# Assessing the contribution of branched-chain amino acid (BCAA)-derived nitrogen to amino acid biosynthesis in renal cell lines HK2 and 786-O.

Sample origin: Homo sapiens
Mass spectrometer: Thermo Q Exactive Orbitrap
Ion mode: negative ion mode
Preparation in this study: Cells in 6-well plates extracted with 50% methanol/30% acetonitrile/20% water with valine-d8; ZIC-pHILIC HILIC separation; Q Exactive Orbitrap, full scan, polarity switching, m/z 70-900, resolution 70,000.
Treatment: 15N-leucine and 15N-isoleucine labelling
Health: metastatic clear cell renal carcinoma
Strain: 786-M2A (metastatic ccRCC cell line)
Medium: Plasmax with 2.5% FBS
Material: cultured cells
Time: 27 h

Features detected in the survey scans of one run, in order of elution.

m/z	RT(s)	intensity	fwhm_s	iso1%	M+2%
204.913	150	6.2e4	6	-	-
130.931	150	5.7e4	13	-	-
154.087	151	4.5e5	9	11	-
134.061	151	2.4e5	171	-	-
238.108	151	8.1e4	54	-	-
282.251	151	7.9e4	18	-	-
180.066	151	6.7e4	10	-	-
258.782	151	6.3e4	11	-	-
121.066	151	6.2e4	6	-	-
320.895	151	5.6e4	8	-	-
105.936	152	5.0e5	10	-	-
210.052	152	1.4e5	23	-	-
219.164	152	1.0e5	23	-	-
75.015	152	8.0e4	10	-	-
134.007	152	5.9e4	6	-	-
464.313	152	5.6e4	6	-	-
116.928	153	7.1e5	8	-	-
283.264	153	3.8e5	47	17	-
77.013	153	2.5e5	5	-	-
260.128	153	1.9e5	6	-	-
500.277	153	1.8e5	9	30	-
216.830	153	1.3e5	71	-	-
130.931	153	1.2e5	5	-	-
524.277	153	1.1e5	11	33	-
129.019	153	1.0e5	66	-	-
198.864	153	9.9e4	46	-	-
152.071	153	7.1e4	15	-	-
108.021	153	6.6e4	13	-	-
285.799	153	6.3e4	14	-	-
127.040	153	6.2e4	48	-	-
298.913	153	6.1e4	4	-	-
239.129	153	5.7e4	5	-	-
129.092	155	7.0e5	11	-	-
154.087	155	5.5e5	5	9	-
115.040	155	5.4e5	9	-	-
116.934	155	4.4e5	13	-	-
281.248	155	3.7e5	25	-	-
212.834	155	3.2e5	199	-	-
231.080	155	2.7e5	6	-	-
125.900	155	2.5e5	9	-	-
